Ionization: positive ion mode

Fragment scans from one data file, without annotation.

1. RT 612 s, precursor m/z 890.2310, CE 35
-----
[739.014, 15],
[739.180, 22],
[739.346, 15],
[765.856, 21],
[766.023, 55],
[766.189, 69],
[766.355, 57],
[766.522, 38],
[766.688, 22],
[792.865, 31],
[793.032, 77],
[793.198, 100],
[793.364, 93],
[793.530, 61],
[793.697, 37],
[793.864, 20],
[805.183, 12],
[805.383, 25],
[805.582, 27],
[805.782, 20],
[805.983, 12],
[814.704, 13],
[814.871, 12],
[841.383, 13],
[841.549, 32],
[841.714, 46],
[841.881, 44],
[842.047, 33],
[842.212, 24],
[842.386, 18],
[845.799, 36],
[845.999, 81],
[846.198, 94],
[846.398, 76],
[846.597, 42],
[846.798, 23]
-----

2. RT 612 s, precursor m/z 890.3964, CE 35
-----
[739.013, 11],
[739.346, 12],
[765.856, 19],
[766.022, 46],
[766.189, 63],
[766.355, 48],
[766.522, 35],
[766.688, 19],
[792.864, 31],
[793.031, 81],
[793.198, 100],
[793.364, 94],
[793.531, 68],
[793.698, 36],
[793.865, 19],
[805.382, 15],
[805.582, 16],
[805.782, 11],
[814.703, 11],
[841.381, 13],
[841.547, 40],
[841.714, 53],
[841.880, 60],
[842.047, 52],
[842.212, 30],
[842.382, 17],
[845.798, 24],
[845.998, 49],
[846.198, 56],
[846.398, 40],
[846.598, 28],
[878.208, 16],
[878.409, 38],
[878.609, 43],
[878.809, 31],
[879.009, 20]
-----

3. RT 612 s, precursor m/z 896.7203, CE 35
-----
[772.178, 12],
[772.346, 24],
[772.513, 36],
[772.680, 25],
[772.847, 19],
[773.015, 8],
[799.188, 21],
[799.354, 48],
[799.522, 64],
[799.688, 59],
[799.856, 38],
[800.022, 22],
[800.189, 14],
[820.861, 19],
[821.029, 27],
[821.195, 22],
[821.364, 17],
[821.531, 9],
[845.039, 13],
[845.203, 15],
[845.369, 10],
[847.707, 19],
[847.872, 61],
[848.039, 92],
[848.204, 100],
[848.370, 73],
[848.537, 40],
[848.703, 23],
[848.871, 13],
[853.386, 8],
[853.585, 15],
[853.787, 19],
[853.988, 11],
[854.188, 10],
[886.000, 14],
[886.198, 13]
-----

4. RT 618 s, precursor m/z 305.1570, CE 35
-----
[143.986, 10],
[175.034, 37],
[176.065, 14],
[182.117, 12],
[184.042, 10],
[192.008, 11],
[205.048, 10],
[219.031, 58],
[221.153, 5],
[222.019, 31],
[236.906, 16],
[247.012, 15],
[247.975, 8],
[248.034, 14],
[248.060, 8],
[258.044, 29],
[259.051, 10],
[261.111, 11],
[261.130, 33],
[263.042, 12],
[265.023, 28],
[269.226, 10],
[276.029, 13],
[276.897, 44],
[281.875, 51],
[282.028, 9],
[282.971, 26],
[283.034, 9],
[286.224, 12],
[287.090, 13],
[287.126, 37],
[287.200, 10],
[287.237, 33],
[291.024, 100],
[305.157, 71]
-----

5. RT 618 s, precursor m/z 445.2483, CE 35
-----
[219.134, 18],
[234.123, 14],
[262.118, 9],
[378.729, 14],
[379.231, 6],
[384.213, 6],
[392.727, 100],
[393.228, 38],
[393.729, 6],
[418.219, 36],
[419.222, 7],
[436.242, 31],
[436.740, 19],
[437.238, 5]
-----

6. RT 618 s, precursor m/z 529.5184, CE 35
-----
[503.258, 9],
[503.509, 8],
[503.758, 5],
[516.258, 4],
[516.508, 5],
[520.513, 69],
[520.763, 100],
[521.013, 65],
[521.264, 32],
[521.514, 10]
-----

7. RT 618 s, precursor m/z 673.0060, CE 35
-----
[246.156, 5],
[353.182, 10],
[565.293, 6],
[586.292, 14],
[586.624, 24],
[586.958, 16],
[587.291, 7],
[592.297, 8],
[592.631, 5],
[595.284, 10],
[595.786, 6],
[606.802, 9],
[629.991, 15],
[630.327, 15],
[630.660, 8],
[638.801, 35],
[639.302, 20],
[639.802, 8],
[643.323, 11],
[643.657, 9],
[643.991, 7],
[645.669, 100],
[646.003, 96],
[646.337, 52],
[646.672, 16],
[649.327, 6],
[649.661, 8],
[651.672, 94],
[652.007, 91],
[652.341, 44],
[652.675, 14],
[660.998, 11],
[661.330, 14],
[661.663, 11],
[663.344, 15],
[663.845, 10]
-----

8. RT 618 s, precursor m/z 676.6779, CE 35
-----
[333.166, 9],
[351.177, 6],
[599.637, 37],
[599.971, 35],
[600.305, 19],
[600.639, 7],
[605.641, 100],
[605.975, 96],
[606.308, 49],
[606.642, 18],
[635.989, 5],
[638.663, 5],
[638.998, 5],
[641.992, 15],
[642.326, 14],
[642.659, 7],
[659.325, 9],
[659.658, 8],
[659.992, 4],
[664.999, 24],
[665.332, 25],
[665.665, 16],
[665.999, 7]
-----

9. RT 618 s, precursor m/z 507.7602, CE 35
-----
[186.123, 18],
[219.133, 41],
[305.158, 18],
[319.156, 33],
[332.164, 23],
[337.156, 42],
[337.657, 14],
[340.677, 25],
[346.161, 71],
[346.663, 29],
[354.674, 100],
[355.176, 40],
[383.185, 21],
[449.980, 44],
[450.230, 36],
[450.482, 19],
[458.909, 33],
[459.244, 16],
[459.914, 12],
[464.913, 34],
[465.247, 15],
[472.277, 25],
[477.243, 30],
[477.494, 30],
[481.499, 74],
[481.750, 99],
[482.000, 64],
[482.252, 32],
[488.257, 13],
[494.498, 14],
[494.747, 25],
[494.997, 25],
[498.755, 34],
[499.002, 93],
[499.252, 84],
[499.503, 40]
-----

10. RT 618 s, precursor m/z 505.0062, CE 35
-----
[353.182, 7],
[391.724, 10],
[396.716, 7],
[397.192, 100],
[397.860, 23],
[398.194, 6],
[405.721, 60],
[406.223, 25],
[406.724, 6],
[426.203, 18],
[426.871, 5],
[445.243, 7],
[490.217, 39],
[490.718, 18],
[491.217, 6],
[496.000, 32],
[496.251, 36],
[496.501, 19],
[496.752, 8]
-----

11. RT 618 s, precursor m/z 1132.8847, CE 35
-----
[926.220, 8],
[974.454, 8],
[974.703, 9],
[974.954, 10],
[1015.218, 8],
[1015.721, 7],
[1017.049, 10],
[1025.224, 17],
[1025.473, 31],
[1025.723, 32],
[1025.975, 21],
[1026.225, 10],
[1065.738, 42],
[1065.988, 86],
[1066.238, 100],
[1066.488, 66],
[1066.739, 38],
[1066.988, 20],
[1075.267, 8],
[1075.468, 8],
[1076.242, 12],
[1076.493, 11],
[1076.745, 11],
[1106.254, 39],
[1106.501, 85],
[1106.751, 100],
[1107.000, 80],
[1107.250, 48],
[1107.500, 23],
[1107.749, 9],
[1116.512, 24],
[1116.759, 55],
[1117.007, 64],
[1117.256, 48],
[1117.505, 29],
[1117.753, 9]
-----

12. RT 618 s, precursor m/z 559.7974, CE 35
-----
[260.160, 9],
[388.255, 14],
[405.143, 7],
[445.276, 100],
[446.279, 18],
[476.216, 4],
[486.201, 8],
[504.212, 46],
[505.215, 9],
[516.313, 51],
[517.316, 12]
-----

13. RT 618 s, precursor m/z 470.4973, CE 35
-----
[148.060, 22],
[155.081, 16],
[173.092, 63],
[201.087, 100],
[314.171, 15],
[429.730, 8],
[433.734, 32],
[433.983, 38],
[434.236, 12],
[457.485, 6],
[458.996, 20],
[459.246, 9],
[459.497, 6],
[461.492, 8],
[461.738, 90],
[461.988, 69],
[462.240, 22],
[462.488, 9]
-----

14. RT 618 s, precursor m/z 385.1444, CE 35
-----
[131.008, 5],
[151.034, 11],
[193.044, 9],
[195.060, 32],
[209.076, 4],
[221.076, 7],
[237.071, 5],
[239.086, 26],
[243.120, 7],
[265.102, 10],
[281.097, 9],
[283.112, 79],
[287.146, 5],
[317.157, 10],
[327.139, 5],
[341.180, 57],
[345.152, 100],
[367.134, 9],
[385.144, 26]
-----

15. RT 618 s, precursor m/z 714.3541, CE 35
-----
[274.091, 5],
[563.305, 30],
[563.639, 31],
[563.974, 17],
[617.323, 100],
[617.656, 95],
[617.991, 43],
[618.326, 10]
-----

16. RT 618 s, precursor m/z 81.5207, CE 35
-----
[56.965, 20],
[70.013, 23],
[79.018, 100]
-----

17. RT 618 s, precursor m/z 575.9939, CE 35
-----
[225.122, 9],
[226.153, 6],
[227.102, 8],
[242.148, 22],
[269.073, 16],
[299.170, 5],
[359.203, 5],
[370.207, 4],
[370.244, 19],
[400.168, 44],
[436.716, 7],
[445.105, 11],
[445.721, 100],
[446.222, 46],
[446.725, 9],
[481.275, 5],
[495.946, 19],
[496.280, 5],
[498.303, 7],
[506.271, 9],
[532.295, 10],
[532.625, 24],
[532.958, 18],
[533.292, 7],
[538.298, 29],
[538.632, 23],
[538.966, 8],
[558.296, 22],
[558.560, 7],
[558.796, 11],
[559.383, 10],
[564.314, 53],
[564.648, 48],
[564.982, 19],
[565.318, 4]
-----

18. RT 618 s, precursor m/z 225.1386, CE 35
-----
[84.081, 16],
[96.081, 14],
[98.096, 6],
[100.112, 54],
[105.033, 7],
[114.066, 6],
[121.966, 7],
[130.065, 34],
[132.081, 9],
[134.096, 10],
[141.102, 8],
[143.118, 7],
[166.086, 6],
[168.081, 8],
[170.096, 21],
[179.118, 11],
[180.080, 8],
[180.102, 10],
[180.995, 49],
[182.096, 42],
[197.107, 40],
[197.128, 16],
[201.971, 25],
[202.967, 69],
[206.117, 9],
[207.100, 20],
[207.113, 35],
[207.138, 14],
[207.149, 6],
[207.174, 7],
[208.097, 16],
[208.112, 29],
[208.133, 10],
[208.169, 21],
[220.977, 12],
[225.139, 100]
-----

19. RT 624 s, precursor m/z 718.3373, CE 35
-----
[637.297, 7],
[641.296, 8],
[641.628, 10],
[641.959, 6],
[647.299, 11],
[647.634, 10],
[683.656, 9],
[683.986, 7],
[689.327, 11],
[689.660, 11],
[692.327, 8],
[692.659, 11],
[692.993, 9],
[696.326, 10],
[696.658, 16],
[696.990, 14],
[697.324, 9],
[698.330, 23],
[698.664, 26],
[698.997, 15],
[699.332, 8],
[700.657, 7],
[702.330, 53],
[702.663, 62],
[702.996, 43],
[703.330, 24],
[703.664, 6],
[706.330, 26],
[706.662, 41],
[706.994, 30],
[707.328, 16],
[707.660, 6],
[708.333, 100],
[708.667, 99],
[709.001, 49],
[709.336, 23]
-----

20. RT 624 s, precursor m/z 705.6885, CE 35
-----
[333.166, 9],
[351.177, 7],
[491.236, 4],
[628.648, 40],
[628.982, 40],
[629.316, 22],
[629.649, 8],
[634.651, 100],
[634.985, 97],
[635.319, 53],
[635.652, 19],
[664.999, 5],
[665.333, 4],
[667.674, 5],
[668.008, 4],
[671.003, 14],
[671.337, 14],
[671.671, 7],
[688.335, 8],
[688.668, 8],
[689.003, 4],
[694.010, 22],
[694.343, 26],
[694.676, 16],
[695.009, 7]
-----

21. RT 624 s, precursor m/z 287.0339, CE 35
-----
[138.053, 5],
[157.133, 6],
[222.992, 5],
[246.007, 80],
[247.011, 6],
[264.018, 60],
[265.021, 5],
[269.087, 100],
[269.974, 4],
[270.074, 4],
[270.091, 6]
-----

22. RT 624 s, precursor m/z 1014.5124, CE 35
-----
[770.365, 21],
[778.877, 57],
[779.378, 45],
[779.879, 21],
[891.447, 25],
[891.952, 22],
[899.443, 22],
[899.945, 19],
[905.452, 25],
[905.952, 23],
[908.457, 20],
[947.993, 86],
[948.495, 89],
[948.995, 49],
[953.479, 24],
[953.979, 25],
[961.991, 77],
[962.491, 93],
[962.991, 57],
[970.997, 63],
[971.498, 61],
[971.999, 31],
[983.512, 62],
[984.013, 68],
[984.511, 42],
[990.501, 19],
[991.002, 21],
[996.501, 29],
[996.997, 82],
[997.495, 86],
[997.993, 54],
[999.507, 22],
[1000.009, 22],
[1005.507, 61],
[1006.003, 100],
[1006.501, 59]
-----

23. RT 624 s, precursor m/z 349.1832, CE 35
-----
[129.102, 6],
[175.033, 3],
[178.228, 6],
[202.107, 7],
[216.123, 1],
[226.155, 1],
[243.146, 5],
[268.940, 1],
[269.021, 1],
[270.005, 1],
[279.957, 1],
[287.145, 1],
[288.953, 3],
[302.913, 1],
[302.970, 1],
[305.157, 19],
[310.925, 1],
[320.020, 4],
[321.026, 1],
[321.075, 3],
[323.089, 6],
[325.871, 11],
[325.916, 1],
[326.934, 1],
[327.184, 4],
[331.090, 1],
[331.154, 5],
[349.183, 100]
-----

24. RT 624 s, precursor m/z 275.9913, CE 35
-----
[196.034, 100],
[197.038, 5]
-----

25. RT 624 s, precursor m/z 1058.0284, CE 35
-----
[559.307, 20],
[778.878, 41],
[779.379, 34],
[882.941, 21],
[883.443, 20],
[942.960, 22],
[943.461, 20],
[951.473, 19],
[951.974, 19],
[976.520, 20],
[991.509, 26],
[992.010, 26],
[996.502, 23],
[997.000, 34],
[997.499, 26],
[1005.508, 38],
[1006.006, 57],
[1006.504, 45],
[1014.513, 97],
[1015.014, 98],
[1015.515, 49],
[1027.028, 45],
[1027.529, 48],
[1028.028, 30],
[1032.004, 22],
[1034.018, 23],
[1034.518, 31],
[1035.019, 22],
[1040.018, 33],
[1040.514, 94],
[1041.011, 100],
[1041.509, 56],
[1043.023, 24],
[1043.525, 25],
[1049.023, 26],
[1049.518, 34]
-----

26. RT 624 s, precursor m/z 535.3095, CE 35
-----
[185.127, 8],
[242.148, 10],
[260.159, 6],
[313.186, 45],
[314.189, 5],
[377.701, 5],
[397.219, 8],
[405.732, 9],
[414.245, 16],
[414.746, 6],
[416.261, 14],
[426.223, 6],
[426.270, 27],
[434.242, 31],
[434.737, 26],
[435.237, 11],
[443.248, 100],
[443.749, 37],
[444.251, 5],
[455.764, 10],
[461.248, 33],
[461.749, 15],
[469.761, 92],
[470.262, 41],
[470.761, 8],
[499.790, 7],
[509.770, 7],
[512.306, 13],
[512.802, 12],
[517.790, 18],
[518.284, 29],
[518.784, 13],
[526.304, 27],
[526.796, 73],
[527.297, 22],
[530.305, 10]
-----

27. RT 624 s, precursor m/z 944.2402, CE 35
-----
[274.092, 94],
[292.103, 44],
[366.139, 44],
[657.235, 62],
[740.286, 47],
[820.375, 22],
[820.699, 26],
[820.783, 56],
[820.975, 27],
[847.376, 37],
[847.543, 27],
[847.706, 28],
[847.875, 24],
[852.791, 26],
[852.992, 65],
[853.193, 100],
[853.391, 82],
[853.591, 74],
[853.793, 29],
[885.402, 47],
[885.603, 72],
[885.803, 78],
[886.004, 44],
[893.608, 47],
[893.808, 57],
[894.008, 54],
[894.209, 34],
[896.058, 47],
[896.226, 61],
[896.558, 41],
[896.723, 36],
[911.612, 38],
[926.218, 64],
[926.423, 31],
[926.622, 34],
[926.819, 27]
-----

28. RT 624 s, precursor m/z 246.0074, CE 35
-----
[84.081, 5],
[156.102, 15],
[161.132, 4],
[201.007, 5],
[204.981, 17],
[217.002, 5],
[222.991, 100],
[223.995, 5],
[228.123, 24],
[241.002, 74],
[246.007, 20]
-----

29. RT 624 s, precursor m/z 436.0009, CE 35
-----
[269.974, 12],
[287.985, 89],
[288.988, 6],
[300.075, 6],
[305.995, 88],
[306.999, 5],
[356.044, 100],
[357.047, 13],
[391.284, 56],
[417.990, 21],
[436.001, 8]
-----

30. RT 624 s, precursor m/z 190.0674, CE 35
-----
[139.052, 15],
[152.059, 8],
[161.065, 100],
[168.054, 10]
-----

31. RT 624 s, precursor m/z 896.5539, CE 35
-----
[772.180, 18],
[772.346, 29],
[772.513, 35],
[772.679, 29],
[772.846, 19],
[799.188, 17],
[799.355, 55],
[799.521, 70],
[799.688, 68],
[799.855, 37],
[800.022, 25],
[800.188, 9],
[818.028, 9],
[820.695, 9],
[820.862, 22],
[821.029, 29],
[821.196, 26],
[821.363, 17],
[844.871, 11],
[845.041, 14],
[845.202, 15],
[845.370, 11],
[847.707, 24],
[847.872, 64],
[848.038, 100],
[848.204, 100],
[848.370, 78],
[848.537, 54],
[848.703, 27],
[848.870, 13],
[853.386, 11],
[853.587, 22],
[853.787, 22],
[853.987, 15],
[885.998, 12],
[886.196, 11]
-----

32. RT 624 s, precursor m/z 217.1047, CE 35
-----
[133.101, 4],
[147.117, 4],
[155.070, 6],
[176.972, 17],
[194.974, 100],
[198.112, 4],
[212.984, 14]
-----

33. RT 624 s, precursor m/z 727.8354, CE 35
-----
[391.218, 19],
[565.242, 26],
[565.744, 16],
[574.248, 38],
[574.749, 22],
[579.003, 11],
[583.253, 23],
[583.756, 10],
[595.307, 17],
[609.785, 13],
[610.284, 11],
[614.777, 72],
[615.274, 67],
[615.772, 26],
[618.791, 17],
[623.782, 93],
[624.282, 51],
[624.779, 18],
[632.787, 44],
[633.289, 24],
[633.788, 9],
[646.993, 12],
[665.302, 21],
[665.797, 24],
[666.297, 9],
[674.306, 100],
[674.806, 65],
[675.305, 22],
[683.311, 85],
[683.813, 60],
[684.314, 16],
[709.316, 13],
[709.823, 55],
[710.323, 40],
[710.824, 16],
[718.827, 24]
-----

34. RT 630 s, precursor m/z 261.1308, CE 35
-----
[202.143, 10],
[216.160, 5],
[217.990, 6],
[219.898, 62],
[233.165, 5],
[237.870, 8],
[237.908, 100],
[243.100, 6],
[243.174, 4],
[243.211, 15],
[243.884, 8],
[244.154, 15],
[255.919, 8]
-----

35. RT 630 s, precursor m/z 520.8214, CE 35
-----
[171.113, 20],
[172.097, 7],
[299.160, 7],
[359.228, 6],
[363.231, 10],
[426.763, 35],
[427.264, 13],
[447.793, 9],
[448.285, 23],
[448.785, 11],
[456.797, 11],
[457.299, 6],
[502.498, 17],
[503.502, 5],
[511.816, 100],
[512.317, 47],
[512.818, 8]
-----

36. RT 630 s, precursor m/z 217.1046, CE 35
-----
[80.948, 21],
[84.081, 10],
[126.091, 38],
[147.117, 5],
[155.070, 15],
[161.132, 6],
[171.149, 5],
[173.080, 8],
[176.972, 35],
[189.102, 6],
[190.016, 5],
[194.982, 52],
[198.112, 100],
[199.096, 5],
[199.115, 14],
[200.092, 10],
[200.128, 38],
[208.014, 28],
[212.984, 16]
-----

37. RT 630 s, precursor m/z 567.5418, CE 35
-----
[234.124, 10],
[246.156, 5],
[251.150, 34],
[332.663, 11],
[380.193, 12],
[397.190, 14],
[439.740, 5],
[487.276, 7],
[490.216, 5],
[496.282, 13],
[496.784, 7],
[523.271, 14],
[523.522, 15],
[523.773, 9],
[539.271, 88],
[539.521, 95],
[539.768, 55],
[540.022, 24],
[543.033, 5],
[547.039, 6],
[547.540, 4],
[549.782, 8],
[550.033, 8],
[551.542, 89],
[551.793, 100],
[552.043, 63],
[552.294, 25],
[552.545, 8],
[558.782, 23],
[559.033, 28],
[559.284, 18],
[559.534, 8]
-----

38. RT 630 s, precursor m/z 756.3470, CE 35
-----
[276.118, 10],
[302.134, 17],
[377.166, 49],
[476.234, 15],
[484.240, 13],
[502.250, 24],
[577.282, 64],
[578.286, 10],
[600.780, 22],
[601.280, 10],
[602.278, 11],
[609.785, 20],
[610.285, 12],
[636.299, 60],
[636.798, 41],
[645.303, 43],
[645.804, 28],
[654.308, 17],
[654.811, 12],
[700.820, 17],
[701.317, 22],
[704.833, 16],
[705.328, 15],
[706.339, 13],
[709.825, 58],
[710.324, 50],
[710.823, 18],
[713.309, 19],
[718.830, 100],
[719.331, 58],
[719.833, 14],
[731.321, 31],
[735.054, 18],
[735.388, 16],
[738.336, 26],
[738.835, 20]
-----

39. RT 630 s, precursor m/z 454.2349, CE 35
-----
[327.147, 12],
[383.220, 100],
[383.889, 21],
[386.883, 22],
[387.216, 8],
[392.886, 26],
[393.220, 9],
[397.189, 16],
[420.915, 16],
[421.249, 12],
[430.247, 8],
[430.915, 5]
-----

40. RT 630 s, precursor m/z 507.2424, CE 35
-----
[265.116, 100],
[266.119, 9]
-----
